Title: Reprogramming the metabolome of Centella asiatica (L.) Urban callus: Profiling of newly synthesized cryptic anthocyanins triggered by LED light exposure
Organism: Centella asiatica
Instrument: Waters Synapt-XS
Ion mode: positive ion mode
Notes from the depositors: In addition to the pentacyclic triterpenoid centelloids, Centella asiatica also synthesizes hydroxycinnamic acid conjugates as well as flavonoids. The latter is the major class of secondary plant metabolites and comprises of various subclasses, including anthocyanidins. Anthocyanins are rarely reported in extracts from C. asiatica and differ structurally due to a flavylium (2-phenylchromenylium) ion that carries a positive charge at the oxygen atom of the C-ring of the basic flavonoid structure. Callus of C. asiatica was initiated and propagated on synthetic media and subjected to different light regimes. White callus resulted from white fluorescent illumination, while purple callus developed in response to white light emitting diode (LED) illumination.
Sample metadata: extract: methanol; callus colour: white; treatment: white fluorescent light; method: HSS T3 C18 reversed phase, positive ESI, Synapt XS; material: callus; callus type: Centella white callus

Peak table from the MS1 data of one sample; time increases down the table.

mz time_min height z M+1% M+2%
437.391 12.99 2.4e2 - - -
455.403 12.99 2.3e2 - - -
743.452 13.00 2.0e2 1 45 -
319.256 13.00 2.3e2 - - -
174.142 13.02 2.1e2 - - -
187.146 13.03 3.2e2 - - -
354.311 13.03 2.9e2 - - -
166.114 13.03 2.6e2 - - -
230.159 13.03 2.1e2 - - -
242.308 13.04 3.4e2 - - -
297.271 13.04 3.0e2 - - -
359.278 13.04 3.3e2 - - -
583.307 13.04 3.0e2 - - -
337.268 13.04 2.7e2 - - -
281.276 13.05 2.2e2 - - -
359.273 13.06 3.6e2 - - -
370.288 13.07 2.7e2 - - -
166.112 13.07 2.5e2 - - -
177.071 13.07 2.3e2 - - -
319.255 13.07 2.2e2 - - -
224.147 13.08 3.0e2 - - -
194.136 13.08 2.2e2 - - -
224.151 13.09 3.1e2 - - -
242.310 13.09 2.6e2 - - -
199.194 13.09 2.4e2 - - -
297.272 13.09 2.2e2 - - -
297.268 13.10 2.9e2 - - -
337.264 13.10 2.8e2 - - -
171.166 13.10 4.5e2 - - -
359.277 13.12 4.2e2 - - -
342.137 13.12 2.3e2 - - -
187.144 13.13 3.1e2 - - -
297.274 13.14 2.3e2 - - -
248.192 13.14 3.5e2 - - -
199.198 13.14 2.1e2 - - -
359.273 13.15 3.8e2 - - -
229.163 13.15 2.8e2 - - -
158.167 13.15 2.4e2 - - -
351.247 13.15 2.0e2 - - -
319.251 13.17 2.3e2 - - -
